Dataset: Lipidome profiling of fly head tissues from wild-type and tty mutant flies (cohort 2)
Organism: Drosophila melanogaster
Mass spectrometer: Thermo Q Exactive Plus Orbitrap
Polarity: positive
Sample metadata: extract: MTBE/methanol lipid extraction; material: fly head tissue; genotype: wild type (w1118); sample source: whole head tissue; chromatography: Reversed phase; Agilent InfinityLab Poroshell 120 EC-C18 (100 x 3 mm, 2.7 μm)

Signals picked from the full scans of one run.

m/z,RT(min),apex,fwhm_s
770.929,9.24,1.9e5,9
319.229,9.24,1.8e5,7
505.753,9.24,1.6e5,14
738.910,9.24,1.4e5,4
538.230,9.24,1.4e5,17
497.266,9.25,1.0e6,10
1000.544,9.25,5.2e5,12
478.625,9.25,3.1e5,10
682.472,9.25,2.8e5,11
659.444,9.25,2.7e5,7
566.400,9.25,2.7e5,8
561.285,9.25,2.1e5,11
778.913,9.25,1.7e5,9
993.526,9.25,1.7e5,12
687.507,9.25,1.7e5,5
757.890,9.25,1.7e5,5
338.830,9.25,1.6e5,4
517.243,9.25,1.6e5,15
1020.565,9.25,1.4e5,5
726.499,9.26,4.0e5,9
1008.608,9.26,3.9e5,8
313.365,9.26,3.6e5,10
577.263,9.26,3.2e5,15
463.130,9.26,3.1e5,14
575.404,9.26,3.1e5,25
518.792,9.26,3.0e5,9
658.509,9.26,2.5e5,12
746.899,9.26,2.4e5,10
1018.634,9.26,2.1e5,2
1000.084,9.26,2.1e5,4
1007.065,9.26,1.7e5,8
687.427,9.26,1.7e5,8
376.341,9.26,1.6e5,14
478.179,9.26,1.4e5,7
988.086,9.26,1.4e5,8
523.259,9.27,5.6e5,17
988.549,9.27,3.6e5,6
767.921,9.27,2.4e5,8
780.961,9.27,2.3e5,3
759.933,9.27,2.2e5,8
716.478,9.27,2.0e5,12
999.541,9.28,7.7e5,9
978.059,9.28,5.0e5,6
979.565,9.28,4.5e5,10
998.581,9.28,4.3e5,8
461.285,9.28,3.5e5,11
1021.522,9.28,2.6e5,10
503.330,9.28,1.8e5,5
769.463,9.28,1.3e5,7
448.339,9.28,6.6e5,13
516.239,9.28,6.0e5,13
598.242,9.28,3.4e5,18
681.958,9.28,2.1e5,14
582.264,9.28,2.0e5,16
469.392,9.28,1.9e5,16
533.883,9.28,1.8e5,21
307.263,9.28,1.3e5,19
640.288,9.28,1.3e5,5
580.391,9.28,1.3e5,5
489.277,9.29,6.7e5,11
560.282,9.29,5.6e5,14
517.251,9.29,4.0e5,10
943.576,9.29,3.6e5,7
419.255,9.29,3.0e5,7
1022.614,9.29,2.4e5,11
694.966,9.29,2.0e5,5
675.521,9.29,1.9e5,12
638.446,9.29,1.9e5,9
429.367,9.29,1.6e5,10
758.930,9.29,1.5e5,5
313.234,9.29,1.3e5,19
642.477,9.30,4.0e5,13
735.908,9.30,3.4e5,11
643.402,9.30,2.3e5,4
615.486,9.30,1.6e5,9
378.284,9.30,1.6e5,12
965.558,9.30,1.5e5,3
358.367,9.31,2.8e5,9
966.562,9.31,2.0e5,6
343.187,9.31,1.3e5,6
932.580,9.32,5.1e5,6
532.211,9.32,4.2e5,16
604.259,9.32,3.3e5,19
637.431,9.32,2.2e5,9
987.584,9.32,1.6e5,13
998.074,9.32,1.5e5,9
323.255,9.32,1.4e5,5
532.327,9.32,1.3e5,9
614.482,9.33,3.8e5,11
681.457,9.33,2.7e5,9
429.318,9.33,2.3e5,17
661.506,9.33,1.9e5,15
687.507,9.33,1.3e5,6
422.347,9.34,1.1e6,13
488.274,9.34,6.3e5,10
424.362,9.34,5.7e5,13
307.224,9.34,4.1e5,15
427.303,9.34,3.5e5,6
703.972,9.34,2.2e5,5
364.232,9.34,1.7e5,7
615.418,9.34,1.5e5,15
433.233,9.34,1.5e5,27
319.224,9.34,1.3e5,9
531.324,9.34,5.7e5,15
339.250,9.34,2.8e5,6
370.295,9.34,2.0e5,9
421.339,9.34,1.9e5,11
372.347,9.34,1.6e5,17
399.357,9.34,1.5e5,2
966.060,9.34,1.4e5,5
338.328,9.34,1.4e5,4
771.889,9.34,1.3e5,4
686.262,9.34,1.3e5,9
309.239,9.34,1.3e5,9
383.239,9.36,1.8e5,13
619.918,9.36,1.4e5,16
987.083,9.36,1.4e5,13
1037.653,9.37,8.4e5,6
376.318,9.37,5.8e5,15
509.301,9.37,5.2e5,15
1006.132,9.37,1.6e5,4
390.651,9.37,1.3e5,4
598.452,9.38,4.3e5,11
1004.628,9.38,2.3e5,3
996.105,9.38,1.8e5,5
509.292,9.38,1.6e5,4
326.268,9.39,2.4e5,13
986.581,9.39,1.4e5,8
507.293,9.39,1.4e5,5
1038.656,9.40,5.3e5,5
518.823,9.40,3.3e5,6
1018.592,9.40,2.1e5,10
993.631,9.40,2.0e5,4
554.392,9.40,1.9e5,13
556.390,9.40,1.3e5,8
973.624,9.41,1.2e6,6
991.671,9.41,9.7e5,5
437.265,9.41,6.6e5,26
570.457,9.41,5.4e5,14
336.325,9.41,5.2e5,15
414.357,9.41,4.0e5,19
331.224,9.41,2.8e5,17
423.350,9.41,2.6e5,11
341.304,9.41,2.5e5,22
1016.163,9.41,2.4e5,4
498.300,9.41,2.1e5,7
1002.655,9.41,1.9e5,4
1015.157,9.41,1.6e5,4
777.987,9.41,1.6e5,4
610.279,9.41,1.4e5,11
599.455,9.41,1.4e5,13
643.481,9.41,1.4e5,6
1003.595,9.41,1.3e5,4
594.307,9.41,4.5e5,11
765.987,9.41,3.5e5,3
459.247,9.41,2.3e5,22
520.266,9.41,2.0e5,10
682.327,9.41,1.7e5,11
591.886,9.41,1.5e5,32
377.321,9.41,1.5e5,19
593.405,9.41,1.5e5,10
756.962,9.41,1.5e5,4
1005.128,9.41,1.5e5,5
764.946,9.41,1.5e5,5
496.690,9.41,1.3e5,14
1017.588,9.42,3.1e5,8
520.790,9.42,2.5e5,2
769.922,9.42,1.5e5,7
355.190,9.42,1.3e5,8
506.288,9.43,3.8e5,7
380.336,9.43,3.4e5,15
778.994,9.44,2.1e5,4
595.310,9.44,1.6e5,15
517.280,9.44,1.4e5,11
878.535,9.44,1.3e5,14
583.323,9.45,1.2e6,14
623.316,9.45,3.9e5,10
602.338,9.45,3.6e5,16
385.292,9.45,3.2e5,3
578.329,9.45,2.9e5,10
1016.664,9.45,1.9e5,4
600.312,9.45,1.5e5,15
408.344,9.46,7.3e5,15
386.362,9.46,3.9e5,15
409.285,9.46,2.5e5,9
438.269,9.46,1.6e5,29
337.329,9.46,1.6e5,14
537.296,9.46,1.5e5,12
372.216,9.46,1.3e5,13
676.310,9.47,1.5e5,12
387.303,9.47,1.1e6,12
327.229,9.47,3.6e5,9
534.363,9.47,2.5e5,10
536.301,9.47,1.7e5,8
540.322,9.47,1.6e5,11
377.172,9.47,1.5e5,13
603.299,9.47,1.4e5,9
953.560,9.48,4.7e5,6
555.387,9.48,4.5e5,14
975.542,9.48,2.1e5,4
